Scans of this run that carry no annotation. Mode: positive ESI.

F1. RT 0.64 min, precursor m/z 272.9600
peak_list = [(191.0310, 457), (191.9708, 539), (192.9623, 401), (193.9645, 442), (194.9722, 1000), (211.9810, 399), (212.9882, 957), (213.0914, 703), (227.0039, 942), (233.9896, 505), (234.9879, 545), (235.9993, 875), (254.9931, 368), (255.1051, 426)]

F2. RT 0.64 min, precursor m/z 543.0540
peak_list = [(174.9705, 124), (230.9939, 96), (235.9595, 88), (237.9650, 276), (261.0049, 134), (275.9940, 127), (277.9761, 1000), (278.9758, 173), (279.9758, 215), (303.0168, 230), (305.0171, 82), (378.9996, 207), (380.9794, 86), (443.0024, 90)]

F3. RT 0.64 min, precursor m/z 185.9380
peak_list = [(117.0087, 479), (127.9740, 223), (129.0526, 466), (132.0409, 198), (132.0506, 718), (135.0829, 466), (142.9568, 253), (144.0354, 381), (144.0452, 1000), (145.0297, 207), (149.0284, 376), (151.0012, 300), (168.0472, 469), (170.0787, 210)]

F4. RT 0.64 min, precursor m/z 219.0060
peak_list = [(113.0571, 267), (140.9629, 209), (141.0072, 502), (141.0177, 160), (149.0448, 189), (152.0149, 151), (155.0355, 154), (162.0555, 158), (164.0394, 166), (179.0023, 196), (181.0272, 144), (181.9849, 313), (190.0369, 177), (201.0457, 1000)]

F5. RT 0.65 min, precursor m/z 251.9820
peak_list = [(122.9819, 189), (136.0641, 376), (166.9564, 202), (166.9794, 624), (168.9854, 229), (168.9954, 1000), (184.9608, 195), (184.9894, 461), (192.9794, 211), (193.9677, 213), (210.9680, 223), (211.0176, 303), (211.9755, 208), (212.9824, 932)]

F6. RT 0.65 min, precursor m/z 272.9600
peak_list = [(166.9766, 547), (191.0331, 655), (191.9746, 469), (192.9785, 359), (193.9702, 599), (194.9743, 1000), (211.9789, 265), (212.9859, 324), (227.0015, 290), (233.9727, 267), (234.0028, 297), (234.9915, 529), (236.0042, 591), (255.1095, 241)]

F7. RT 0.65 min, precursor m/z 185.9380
peak_list = [(112.9927, 231), (121.0337, 199), (127.9779, 214), (131.0004, 265), (132.0427, 650), (132.0565, 179), (133.0477, 204), (141.0545, 172), (144.0422, 1000), (146.0279, 203), (147.0582, 265), (147.0695, 255), (160.0387, 394), (171.0329, 263)]

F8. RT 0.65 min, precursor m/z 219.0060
peak_list = [(133.9776, 170), (138.9734, 186), (140.9600, 333), (141.0087, 753), (159.0212, 424), (162.0629, 218), (177.0464, 203), (178.0413, 367), (179.9945, 186), (180.9787, 243), (181.9892, 255), (187.0481, 178), (197.0103, 258), (201.0466, 1000)]

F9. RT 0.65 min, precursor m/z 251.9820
peak_list = [(95.0491, 168), (136.0628, 531), (162.0547, 302), (165.9793, 139), (166.9798, 775), (168.9937, 819), (170.0031, 223), (183.0292, 217), (210.0063, 141), (210.0226, 232), (211.0158, 249), (211.9718, 277), (212.9857, 1000), (215.1118, 220)]

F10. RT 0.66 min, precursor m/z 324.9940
peak_list = [(123.0454, 117), (141.0547, 82), (166.0570, 171), (167.0526, 270), (168.0539, 85), (185.0603, 279), (211.9772, 100), (233.0952, 69), (261.0226, 98), (277.9780, 97), (279.0303, 162), (284.0983, 95), (285.1006, 1000), (286.1021, 161)]

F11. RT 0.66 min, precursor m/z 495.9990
peak_list = [(232.9825, 248), (244.9766, 349), (272.9748, 385), (274.9703, 457), (275.9801, 1000), (276.9624, 308), (276.9755, 278), (277.9755, 519), (290.9798, 510), (332.9946, 471), (345.9973, 243), (372.0180, 254), (374.0010, 398), (436.0107, 274)]

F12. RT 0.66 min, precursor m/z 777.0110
peak_list = [(452.9532, 164), (492.0295, 199), (492.0490, 721), (492.9444, 182), (493.0559, 316), (494.9235, 290), (510.0458, 906), (510.0695, 1000), (511.0599, 243), (512.0473, 470), (536.9259, 496), (537.9357, 489), (554.0522, 641), (554.9476, 317)]

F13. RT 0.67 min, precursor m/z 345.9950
peak_list = [(141.9975, 260), (185.9850, 218), (193.9673, 383), (211.9775, 885), (212.9846, 327), (225.9904, 240), (242.9949, 224), (271.9980, 1000), (272.9999, 688), (289.0178, 315), (299.0424, 211), (300.0534, 243), (307.0281, 276), (328.0231, 318)]

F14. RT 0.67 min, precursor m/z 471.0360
peak_list = [(204.0234, 507), (222.0360, 409), (224.0126, 640), (240.0459, 145), (248.0187, 174), (264.0474, 219), (266.0269, 307), (347.0613, 149), (365.0139, 171), (365.0721, 428), (367.0519, 220), (391.0469, 255), (409.0602, 1000), (410.0640, 305)]

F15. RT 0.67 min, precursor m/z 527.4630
peak_list = [(162.0535, 392), (206.0390, 132), (262.0079, 125), (327.9416, 128), (333.9344, 145), (355.9395, 130), (363.4472, 137), (365.0023, 415), (370.0334, 1000), (371.0447, 136), (376.4541, 235), (383.4228, 271), (425.0353, 146), (426.4954, 130)]

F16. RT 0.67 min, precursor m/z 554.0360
peak_list = [(162.0547, 529), (279.0853, 658), (321.0248, 713), (370.0356, 644), (393.0323, 890), (399.9626, 610), (423.9629, 529), (436.0594, 761), (465.9482, 572), (484.3139, 589), (492.0558, 988), (493.0578, 1000), (494.0213, 937), (510.0573, 941)]

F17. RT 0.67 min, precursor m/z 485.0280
peak_list = [(233.9846, 94), (235.9681, 86), (256.9922, 80), (262.0042, 163), (275.9728, 96), (277.9750, 1000), (278.9764, 100), (352.9853, 154), (365.0088, 336), (378.0157, 102), (378.9971, 160), (380.0060, 96), (380.9768, 201), (425.0267, 90)]

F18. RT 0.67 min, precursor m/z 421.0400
peak_list = [(194.9747, 59), (212.9854, 128), (215.0019, 87), (219.9710, 64), (235.9636, 82), (258.9905, 290), (302.0107, 66), (330.0063, 388), (331.0119, 90), (358.0009, 257), (359.0038, 55), (374.0221, 50), (376.0121, 1000), (377.0167, 156)]

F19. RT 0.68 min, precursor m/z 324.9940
peak_list = [(123.0438, 129), (139.0536, 141), (166.0549, 125), (167.0505, 351), (185.0610, 370), (261.0192, 138), (279.0310, 167), (284.0211, 113), (285.0256, 117), (285.1011, 1000), (286.0343, 148), (286.0930, 98), (289.0174, 213), (307.0199, 117)]

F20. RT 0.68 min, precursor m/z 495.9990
peak_list = [(232.9728, 306), (244.9812, 246), (272.9691, 476), (274.9751, 320), (275.9798, 646), (276.9699, 369), (277.9749, 515), (290.9816, 1000), (291.9879, 343), (332.9929, 856), (378.9860, 320), (436.0009, 328), (439.0089, 253), (441.0045, 318)]

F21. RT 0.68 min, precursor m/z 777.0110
peak_list = [(463.4322, 141), (492.0359, 262), (492.0603, 586), (492.9427, 183), (493.0518, 158), (494.9366, 130), (510.0610, 1000), (511.0749, 149), (535.9182, 164), (536.9312, 532), (537.9343, 302), (538.0566, 134), (554.0525, 432), (554.9434, 299)]

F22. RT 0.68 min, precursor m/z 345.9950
peak_list = [(123.0411, 277), (193.9645, 376), (194.9742, 230), (211.9759, 1000), (212.9844, 348), (225.9902, 304), (226.9962, 252), (242.9940, 303), (254.9924, 242), (256.0076, 293), (271.9973, 650), (273.0046, 496), (300.0362, 274), (328.0299, 227)]

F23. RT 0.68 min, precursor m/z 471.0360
peak_list = [(204.0239, 288), (222.0315, 289), (224.0131, 472), (225.0127, 84), (246.0327, 83), (266.0246, 283), (347.0627, 154), (365.0032, 226), (365.0188, 94), (365.0732, 177), (391.0464, 88), (409.0611, 1000), (410.0703, 116), (427.0580, 99)]

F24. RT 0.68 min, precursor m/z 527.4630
peak_list = [(161.0538, 433), (305.0483, 319), (307.0146, 294), (324.0346, 321), (333.9468, 855), (353.9670, 328), (357.4372, 337), (365.0087, 288), (370.0187, 329), (370.0387, 1000), (375.9466, 457), (377.4475, 481), (385.9425, 308), (408.9994, 312)]

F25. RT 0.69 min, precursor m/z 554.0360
peak_list = [(136.0628, 527), (161.0500, 390), (280.0987, 448), (292.9941, 280), (293.0288, 305), (349.0097, 531), (350.0173, 296), (393.0322, 448), (395.9833, 764), (436.0719, 448), (464.0501, 818), (466.0679, 481), (492.0560, 1000), (494.0280, 301)]

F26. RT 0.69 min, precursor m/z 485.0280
peak_list = [(233.9851, 67), (235.9646, 100), (256.9989, 67), (262.0018, 165), (275.9748, 67), (277.9747, 1000), (278.9796, 74), (352.9837, 188), (365.0065, 305), (378.0152, 117), (379.0029, 232), (380.0065, 96), (380.9808, 230), (425.0317, 72)]

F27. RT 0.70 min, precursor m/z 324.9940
peak_list = [(167.0524, 220), (185.0590, 212), (195.9802, 148), (233.9871, 115), (239.0086, 121), (246.0327, 155), (261.0179, 117), (279.0414, 129), (279.1056, 125), (284.0148, 155), (285.1029, 1000), (286.0109, 124), (289.0143, 271), (307.0221, 153)]

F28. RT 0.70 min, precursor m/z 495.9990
peak_list = [(244.9784, 284), (272.9740, 465), (274.9711, 398), (275.9799, 841), (276.9644, 405), (277.9742, 473), (290.9826, 1000), (332.9919, 446), (346.0068, 284), (377.0070, 239), (378.9820, 250), (392.0072, 454), (436.0011, 262), (440.9964, 240)]

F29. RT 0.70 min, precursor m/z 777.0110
peak_list = [(349.0211, 204), (391.9101, 108), (464.0598, 82), (482.0579, 80), (492.0507, 842), (510.0609, 1000), (511.0636, 245), (512.0378, 108), (535.9197, 106), (536.4437, 79), (536.9284, 322), (538.0612, 113), (554.0527, 220), (555.0684, 108)]

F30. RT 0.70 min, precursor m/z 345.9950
peak_list = [(193.9660, 234), (211.9775, 1000), (212.9813, 388), (224.9823, 327), (225.9916, 331), (226.9972, 334), (253.9872, 186), (254.9897, 235), (256.0089, 186), (271.9999, 966), (273.0051, 747), (289.0205, 195), (307.0323, 265), (328.0182, 201)]

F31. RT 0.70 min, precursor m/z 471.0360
peak_list = [(204.0258, 250), (222.0337, 410), (224.0139, 392), (246.0332, 152), (248.0183, 141), (264.0422, 71), (266.0260, 371), (347.0615, 204), (365.0084, 134), (365.0721, 161), (367.0488, 156), (391.0504, 57), (409.0616, 1000), (410.0652, 162)]

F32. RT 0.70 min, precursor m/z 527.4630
peak_list = [(162.0507, 411), (262.0037, 380), (332.9594, 427), (332.9776, 405), (333.9401, 457), (334.9440, 446), (345.9636, 564), (349.9512, 481), (365.0110, 1000), (365.4487, 378), (370.0379, 522), (377.0010, 319), (385.9461, 395), (490.0716, 318)]

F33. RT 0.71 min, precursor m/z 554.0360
peak_list = [(211.9764, 405), (307.0409, 319), (311.1650, 270), (321.0071, 297), (349.0432, 458), (393.0352, 518), (393.4092, 292), (395.9852, 418), (410.4963, 374), (436.0600, 829), (465.0461, 363), (492.0459, 1000), (510.0522, 547), (511.0586, 279)]

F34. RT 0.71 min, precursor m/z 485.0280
peak_list = [(219.9910, 88), (232.9918, 68), (233.9819, 67), (235.9619, 103), (256.9979, 68), (262.0053, 96), (275.0056, 82), (277.9753, 1000), (278.9750, 81), (352.9875, 98), (365.0057, 287), (379.0028, 110), (380.9778, 228), (425.0326, 89)]

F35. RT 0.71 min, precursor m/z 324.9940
peak_list = [(211.9745, 150), (212.9853, 104), (233.9844, 114), (233.9963, 94), (240.9409, 75), (261.0244, 80), (264.9344, 86), (277.9727, 134), (279.0326, 167), (284.1042, 72), (285.1024, 1000), (286.1052, 260), (290.0201, 120), (307.0313, 115)]

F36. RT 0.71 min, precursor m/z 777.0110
peak_list = [(349.0055, 195), (389.9124, 179), (490.9425, 145), (492.0538, 822), (493.0580, 147), (494.0421, 416), (510.0613, 1000), (511.0690, 258), (512.0449, 190), (535.9224, 144), (536.9365, 350), (537.9332, 229), (554.0500, 341), (555.0568, 153)]

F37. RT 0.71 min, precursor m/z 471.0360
peak_list = [(204.0253, 366), (222.0373, 200), (224.0138, 570), (248.0197, 121), (264.0448, 176), (266.0240, 281), (347.0599, 333), (365.0031, 162), (365.0680, 243), (367.0479, 117), (391.0472, 138), (409.0599, 1000), (410.0585, 235), (427.0700, 165)]

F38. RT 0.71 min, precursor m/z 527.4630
peak_list = [(112.9877, 931), (187.0290, 885), (219.9764, 695), (233.9901, 654), (288.0038, 1000), (310.9394, 568), (332.9428, 537), (334.9505, 611), (343.9476, 564), (354.9659, 629), (367.4374, 834), (376.4527, 918), (385.4735, 562), (404.9646, 629)]

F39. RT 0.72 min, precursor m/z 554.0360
peak_list = [(111.0421, 548), (136.0614, 1000), (162.0530, 437), (391.0276, 571), (393.0268, 631), (395.9773, 460), (472.1332, 428), (491.4298, 472), (492.0333, 854), (492.0557, 491), (494.0312, 745), (510.0580, 914), (510.0782, 669), (512.9824, 476)]

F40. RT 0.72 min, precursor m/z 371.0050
peak_list = [(194.9745, 518), (195.9819, 416), (212.9819, 1000), (263.0335, 481), (266.9954, 369), (278.0276, 346), (289.0157, 904), (307.0247, 709), (317.0096, 543), (324.0314, 421), (325.0347, 871), (330.0117, 387), (355.0720, 742), (356.0727, 588)]

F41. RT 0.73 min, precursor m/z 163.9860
peak_list = [(63.9821, 33), (108.0533, 41), (117.0050, 54), (117.0537, 131), (118.0018, 44), (120.0642, 31), (135.0657, 132), (136.0354, 93), (136.0505, 44), (144.0428, 75), (145.0472, 1000), (146.0473, 47), (148.0381, 57), (162.0585, 39)]

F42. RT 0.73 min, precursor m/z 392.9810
peak_list = [(117.0518, 306), (269.0121, 332), (273.0121, 1000), (293.0220, 277), (311.1626, 420), (318.9776, 271), (319.9830, 915), (321.0144, 329), (321.0305, 330), (329.0323, 319), (331.0262, 279), (354.0099, 326), (355.0118, 305), (377.0116, 359)]

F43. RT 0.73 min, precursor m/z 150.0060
peak_list = [(81.0320, 98), (92.0499, 60), (109.0332, 86), (110.0541, 55), (121.0269, 105), (122.0584, 71), (130.9767, 139), (130.9851, 199), (133.0201, 59), (134.0417, 105), (135.0307, 1000), (136.0147, 130), (136.0437, 76), (136.0547, 61)]

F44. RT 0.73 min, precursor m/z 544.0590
peak_list = [(174.9683, 248), (188.9788, 212), (212.9866, 184), (248.9918, 188), (250.0021, 159), (260.9976, 183), (261.0103, 229), (277.9711, 279), (279.9762, 257), (303.0110, 550), (321.0264, 190), (322.0079, 417), (322.0242, 1000), (323.0251, 195)]

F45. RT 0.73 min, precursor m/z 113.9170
peak_list = [(87.9943, 189), (89.0378, 621), (89.9933, 1000), (96.0015, 258), (98.9554, 98)]

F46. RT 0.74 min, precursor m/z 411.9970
peak_list = [(157.9720, 206), (170.9738, 162), (173.9675, 191), (232.9738, 155), (233.9869, 228), (274.9879, 296), (275.9988, 279), (277.9745, 1000), (291.9901, 239), (321.0201, 620), (334.0096, 204), (349.0149, 180), (370.0378, 233), (377.0111, 721)]

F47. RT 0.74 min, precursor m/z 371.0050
peak_list = [(212.9870, 323), (262.0218, 166), (264.0107, 168), (266.9333, 188), (266.9895, 170), (268.0072, 325), (324.0320, 244), (332.0044, 283), (334.0027, 849), (353.0271, 182), (354.0143, 167), (355.0733, 1000), (356.0756, 334), (357.0695, 194)]

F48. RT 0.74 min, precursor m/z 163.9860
peak_list = [(89.9942, 85), (94.9685, 107), (108.0458, 102), (117.0038, 359), (117.0565, 89), (118.0059, 83), (128.0273, 56), (135.0647, 155), (136.0350, 62), (144.0487, 86), (145.0499, 1000), (146.0240, 124), (148.0416, 318), (149.0266, 169)]

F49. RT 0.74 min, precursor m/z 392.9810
peak_list = [(192.0674, 240), (268.1811, 232), (272.9993, 229), (293.0222, 272), (305.0271, 570), (311.1640, 291), (315.9976, 297), (318.9714, 320), (319.9798, 911), (320.9956, 410), (321.0176, 1000), (335.0076, 290), (354.9991, 233), (377.0070, 908)]

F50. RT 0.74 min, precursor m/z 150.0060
peak_list = [(65.0047, 59), (66.0407, 76), (77.0410, 83), (81.0322, 87), (86.0570, 103), (94.9560, 76), (109.0264, 109), (110.0374, 105), (121.0288, 69), (130.9798, 64), (133.0281, 75), (135.0317, 1000), (136.0188, 112), (136.0391, 85)]

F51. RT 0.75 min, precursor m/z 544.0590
peak_list = [(174.9724, 179), (250.0002, 493), (285.0089, 230), (303.0150, 802), (304.0140, 194), (304.0308, 203), (319.9873, 185), (322.0230, 1000), (324.0285, 327), (415.9430, 215), (438.9911, 153), (443.9652, 147), (468.0048, 179), (485.0000, 333)]

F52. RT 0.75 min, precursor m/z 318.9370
peak_list = [(114.9484, 146), (133.0395, 124), (153.9748, 134), (170.9765, 122), (190.9767, 141), (195.9691, 359), (221.9505, 145), (231.9707, 120), (233.9877, 489), (239.9606, 359), (249.9761, 234), (252.0266, 145), (277.9744, 1000), (279.0090, 275)]

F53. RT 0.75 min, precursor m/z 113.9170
peak_list = [(70.0108, 1000), (87.0240, 878), (89.9945, 707)]

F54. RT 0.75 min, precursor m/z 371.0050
peak_list = [(162.0626, 193), (203.9639, 168), (230.9528, 172), (258.9839, 187), (266.9987, 814), (267.9990, 482), (279.0448, 239), (285.1044, 174), (289.9986, 295), (293.9124, 172), (313.0018, 279), (314.9695, 211), (352.1545, 173), (355.0698, 1000)]

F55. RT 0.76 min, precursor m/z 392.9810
peak_list = [(177.0184, 163), (218.8688, 169), (261.0243, 108), (264.1148, 119), (290.0118, 178), (293.0284, 112), (311.1596, 180), (311.1764, 183), (319.9885, 407), (321.0197, 457), (331.0051, 121), (349.0104, 117), (377.0101, 1000), (377.1681, 273)]

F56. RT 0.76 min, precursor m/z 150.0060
peak_list = [(71.9299, 78), (93.0607, 74), (94.0239, 69), (107.0507, 66), (110.0336, 137), (121.0272, 151), (122.0595, 74), (130.9812, 169), (132.0444, 29), (135.0288, 1000), (136.0135, 149), (136.0418, 101), (136.0534, 34), (136.0843, 71)]

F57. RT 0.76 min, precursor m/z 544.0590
peak_list = [(174.9691, 229), (237.9621, 220), (242.9935, 268), (250.0014, 242), (261.0037, 310), (300.9778, 162), (303.0207, 411), (319.9856, 436), (321.0083, 177), (322.0251, 1000), (323.0256, 271), (339.0353, 257), (415.0453, 234), (485.0028, 532)]

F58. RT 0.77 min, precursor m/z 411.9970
peak_list = [(99.9589, 166), (283.1331, 211), (283.9762, 191), (293.0232, 291), (321.0202, 675), (328.9766, 307), (347.0341, 295), (355.0116, 181), (358.9991, 281), (376.9958, 506), (377.0150, 1000), (379.2278, 176), (395.0171, 297), (397.2937, 237)]

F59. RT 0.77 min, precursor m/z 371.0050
peak_list = [(243.9969, 210), (266.9986, 1000), (273.9117, 208), (286.8029, 213), (287.0145, 302), (289.9953, 584), (294.0070, 235), (331.0110, 226), (331.3246, 231), (331.9916, 234), (332.9808, 256), (333.9879, 288), (355.0758, 914), (356.0629, 583)]

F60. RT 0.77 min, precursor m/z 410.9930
peak_list = [(136.0622, 105), (277.9755, 102), (297.0215, 114), (303.0075, 133), (321.0179, 401), (328.9812, 118), (346.9861, 166), (349.0070, 105), (358.9990, 106), (369.9950, 111), (371.9946, 101), (377.0076, 1000), (378.0126, 172), (395.0182, 148)]

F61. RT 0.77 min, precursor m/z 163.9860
peak_list = [(89.9902, 176), (90.0423, 317), (107.0706, 171), (112.0578, 253), (117.0029, 966), (131.0053, 168), (133.0147, 171), (135.0628, 171), (137.0266, 192), (145.0474, 508), (148.0409, 1000), (149.0226, 418), (149.0388, 424), (150.0533, 248)]

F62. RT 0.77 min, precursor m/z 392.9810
peak_list = [(261.0106, 305), (277.9763, 421), (293.0274, 462), (303.0123, 276), (304.9638, 310), (311.1664, 690), (319.9904, 573), (321.0147, 701), (331.9732, 310), (334.0020, 383), (346.0052, 336), (348.0380, 287), (353.0308, 331), (377.0068, 1000)]

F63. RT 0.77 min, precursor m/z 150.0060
peak_list = [(82.0432, 96), (93.0069, 66), (105.0334, 109), (106.0626, 90), (110.0395, 168), (121.0290, 263), (125.0633, 65), (130.9787, 157), (132.0368, 71), (135.0218, 332), (135.0306, 1000), (136.0112, 165), (136.0315, 499), (150.0048, 118)]

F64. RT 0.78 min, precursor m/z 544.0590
peak_list = [(174.9677, 119), (200.9782, 144), (231.0070, 115), (233.9823, 117), (249.9885, 144), (249.9997, 523), (276.0255, 175), (303.0188, 120), (320.0305, 138), (322.0211, 1000), (395.0249, 131), (428.9520, 192), (481.9632, 148), (485.0011, 289)]

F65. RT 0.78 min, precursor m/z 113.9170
peak_list = [(61.9861, 673), (87.9924, 1000), (88.0002, 625), (89.9894, 533), (90.0487, 795), (96.9594, 252)]

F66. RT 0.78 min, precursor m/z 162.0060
peak_list = [(72.1057, 73), (83.9113, 41), (89.0389, 37), (89.9894, 38), (106.0659, 68), (115.0052, 280), (116.0533, 51), (117.0036, 298), (134.0606, 171), (144.0459, 1000), (145.0462, 69), (148.0405, 86)]

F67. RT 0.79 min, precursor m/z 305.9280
peak_list = [(136.0594, 654), (174.9695, 411), (177.9756, 358), (182.9909, 464), (191.9700, 515), (193.0125, 302), (205.0182, 392), (219.9660, 553), (220.9792, 618), (254.8726, 1000), (263.9624, 305), (264.0569, 500), (264.9854, 389), (287.0193, 461)]

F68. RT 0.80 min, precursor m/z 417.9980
peak_list = [(160.9676, 469), (194.9530, 642), (199.0046, 802), (274.0282, 565), (321.0213, 1000), (327.9920, 469), (334.8938, 473), (335.0143, 937), (335.0330, 809), (339.1841, 708), (362.0039, 521), (379.0106, 502), (388.1180, 506), (400.9859, 776)]

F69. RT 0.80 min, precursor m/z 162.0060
peak_list = [(107.0533, 38), (115.0055, 209), (115.0226, 51), (116.0476, 135), (117.0016, 212), (124.9561, 55), (134.0562, 45), (134.0655, 69), (135.0626, 51), (140.0311, 57), (144.0451, 1000), (145.0453, 158), (146.0240, 47), (148.0446, 38)]

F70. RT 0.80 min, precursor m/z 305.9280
peak_list = [(136.0609, 1000), (149.8721, 409), (191.9722, 466), (208.0674, 477), (219.9715, 758), (220.0104, 515), (220.9812, 539), (223.9810, 631), (225.9424, 786), (248.0133, 878), (260.9981, 552), (263.9627, 523), (263.9883, 552), (264.0715, 396)]

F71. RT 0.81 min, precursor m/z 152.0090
peak_list = [(72.9370, 294), (81.0112, 83), (93.0086, 44), (109.0532, 139), (110.0379, 122), (110.0628, 38), (113.9646, 704), (119.0348, 33), (133.0113, 31), (133.0460, 42), (135.0288, 1000), (136.0144, 299), (136.0408, 203), (137.0181, 80)]

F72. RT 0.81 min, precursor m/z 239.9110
peak_list = [(103.9522, 299), (111.0453, 368), (126.9517, 458), (138.9480, 638), (153.9936, 1000), (156.9533, 665), (156.9645, 388), (174.9670, 519), (179.9804, 446), (183.0032, 261), (192.0326, 328), (197.9850, 984), (201.0307, 530), (222.0807, 420)]

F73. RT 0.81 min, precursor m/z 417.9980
peak_list = [(277.9773, 464), (321.0265, 408), (322.0140, 225), (322.0312, 274), (332.9817, 416), (335.0285, 1000), (336.0299, 256), (339.1984, 267), (346.0005, 312), (349.0151, 229), (359.0001, 299), (376.0109, 324), (377.0121, 631), (379.0166, 195)]

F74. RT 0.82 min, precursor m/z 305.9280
peak_list = [(136.0546, 304), (136.0629, 1000), (177.9808, 247), (196.9850, 229), (206.9283, 216), (219.9695, 399), (221.0019, 283), (246.9697, 253), (248.0104, 245), (248.0220, 229), (254.8668, 379), (265.0084, 311), (265.9723, 473), (266.0164, 200)]

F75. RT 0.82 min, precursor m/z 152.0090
peak_list = [(72.9373, 170), (92.0528, 89), (109.0508, 60), (110.0333, 66), (111.0433, 53), (112.0052, 34), (113.9636, 441), (114.9669, 33), (135.0302, 1000), (135.1727, 40), (136.0146, 121), (136.0323, 91), (137.0240, 35), (137.0324, 32)]

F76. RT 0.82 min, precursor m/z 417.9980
peak_list = [(259.9990, 121), (267.0445, 114), (282.9912, 130), (321.0167, 383), (332.9916, 137), (333.0317, 122), (335.0286, 1000), (339.2036, 248), (377.0108, 365), (377.0323, 164), (377.1208, 129), (379.0153, 270), (380.0208, 142), (403.0259, 126)]

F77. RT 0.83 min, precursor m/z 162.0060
peak_list = [(106.0617, 32), (116.0513, 182), (118.0377, 23), (120.0355, 38), (134.0632, 30), (135.0477, 43), (144.0443, 1000), (144.9753, 27), (145.0372, 22), (145.0476, 104), (148.0393, 24)]

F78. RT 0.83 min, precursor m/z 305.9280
peak_list = [(114.9458, 428), (136.0604, 1000), (136.0691, 515), (180.9615, 639), (220.9980, 755), (248.0099, 664), (248.0239, 557), (254.8653, 393), (263.9595, 419), (263.9755, 375), (263.9936, 411), (264.0694, 355), (265.9799, 570), (276.9475, 469)]

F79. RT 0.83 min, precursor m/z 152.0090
peak_list = [(72.9370, 240), (106.0679, 22), (110.0341, 164), (113.9635, 348), (135.0308, 1000), (135.0595, 24), (136.0132, 140), (136.0299, 70), (136.0629, 56), (137.0530, 26)]

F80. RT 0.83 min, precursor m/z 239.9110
peak_list = [(100.9658, 289), (127.9792, 318), (143.0256, 432), (143.9962, 303), (156.9605, 1000), (157.9644, 423), (158.9672, 347), (159.0249, 327), (171.9987, 315), (182.9703, 376), (198.9671, 701), (198.9985, 312), (200.9482, 286), (221.0216, 394)]

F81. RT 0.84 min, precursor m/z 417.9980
peak_list = [(158.9725, 216), (274.0337, 205), (277.9654, 209), (291.9945, 228), (303.0235, 225), (321.0214, 555), (322.0223, 313), (335.0295, 1000), (359.9803, 211), (376.0069, 209), (377.0056, 493), (377.3269, 190), (378.0090, 195), (379.0078, 638)]

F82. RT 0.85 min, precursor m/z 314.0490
peak_list = [(97.0275, 109), (136.0624, 1000), (137.0645, 42), (143.0192, 57), (178.0696, 65), (179.0388, 36), (180.0871, 72), (181.0923, 48), (232.9774, 38), (248.0768, 40), (273.9987, 34), (274.0184, 38), (296.0746, 141), (296.0901, 114)]

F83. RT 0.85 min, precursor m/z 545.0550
peak_list = [(189.9828, 64), (191.9981, 58), (207.9950, 61), (246.0079, 49), (250.0030, 307), (262.0047, 123), (278.0032, 94), (322.0237, 1000), (323.0208, 188), (466.9922, 42), (485.0015, 52), (526.0624, 38), (527.0409, 38), (527.0616, 132)]

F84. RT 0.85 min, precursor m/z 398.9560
peak_list = [(206.9955, 332), (225.9613, 207), (254.9959, 284), (263.1108, 196), (266.1262, 321), (312.0198, 228), (317.9536, 435), (318.0407, 234), (319.9854, 1000), (322.0245, 295), (342.9842, 233), (355.8740, 250), (360.0161, 372), (384.9412, 198)]

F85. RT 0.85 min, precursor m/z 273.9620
peak_list = [(166.9655, 168), (173.8664, 186), (189.9623, 222), (191.0350, 482), (191.9989, 136), (193.9547, 248), (193.9875, 125), (231.9846, 174), (232.9768, 1000), (233.9830, 311), (234.9730, 206), (234.9870, 141), (235.9603, 145), (235.9882, 127)]

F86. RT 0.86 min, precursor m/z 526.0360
peak_list = [(187.0282, 203), (207.9907, 111), (212.9864, 102), (231.9997, 148), (249.9980, 533), (303.0087, 199), (306.0487, 140), (318.0297, 120), (319.9824, 196), (322.0274, 1000), (336.0428, 136), (449.0331, 180), (464.0088, 119), (464.0621, 117)]

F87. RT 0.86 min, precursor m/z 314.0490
peak_list = [(97.0302, 187), (136.0609, 1000), (137.0602, 32), (143.0155, 51), (146.0491, 23), (164.0605, 37), (178.0714, 67), (180.0856, 32), (248.0804, 38), (250.0785, 27), (274.9830, 40), (278.0749, 40), (296.0850, 137), (297.0817, 41)]

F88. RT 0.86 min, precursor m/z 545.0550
peak_list = [(189.9802, 54), (207.9909, 77), (250.0007, 465), (262.0031, 136), (277.9974, 104), (303.0179, 105), (304.0161, 64), (322.0238, 1000), (323.0295, 137), (324.0293, 54), (340.0308, 64), (395.0158, 59), (485.0085, 53), (527.0607, 140)]

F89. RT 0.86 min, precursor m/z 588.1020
peak_list = [(248.9932, 139), (250.0035, 156), (262.0052, 70), (277.9972, 84), (303.0096, 113), (322.0228, 1000), (323.0266, 94), (324.0253, 143), (339.0249, 220), (381.0354, 93), (394.0471, 97), (453.0568, 93), (457.0771, 114), (588.1091, 78)]

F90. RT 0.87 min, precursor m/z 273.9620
peak_list = [(139.0539, 156), (189.9599, 191), (191.0303, 602), (191.9813, 286), (191.9912, 222), (192.0039, 172), (193.9567, 492), (213.0922, 304), (232.9781, 860), (233.9785, 251), (234.9787, 1000), (235.9683, 564), (235.9886, 188), (236.9824, 342)]

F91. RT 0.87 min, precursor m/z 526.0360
peak_list = [(168.0708, 119), (201.0144, 97), (248.0031, 99), (249.9994, 225), (258.9964, 138), (261.9864, 130), (303.0200, 142), (322.0232, 1000), (323.0382, 138), (348.9486, 106), (357.3901, 106), (480.0035, 107), (488.0428, 95), (509.0291, 85)]

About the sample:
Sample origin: Lecanicillium psalliotae
Mass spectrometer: Xevo TQ MS
Sample: medium: brown rice; strain: H35
Study: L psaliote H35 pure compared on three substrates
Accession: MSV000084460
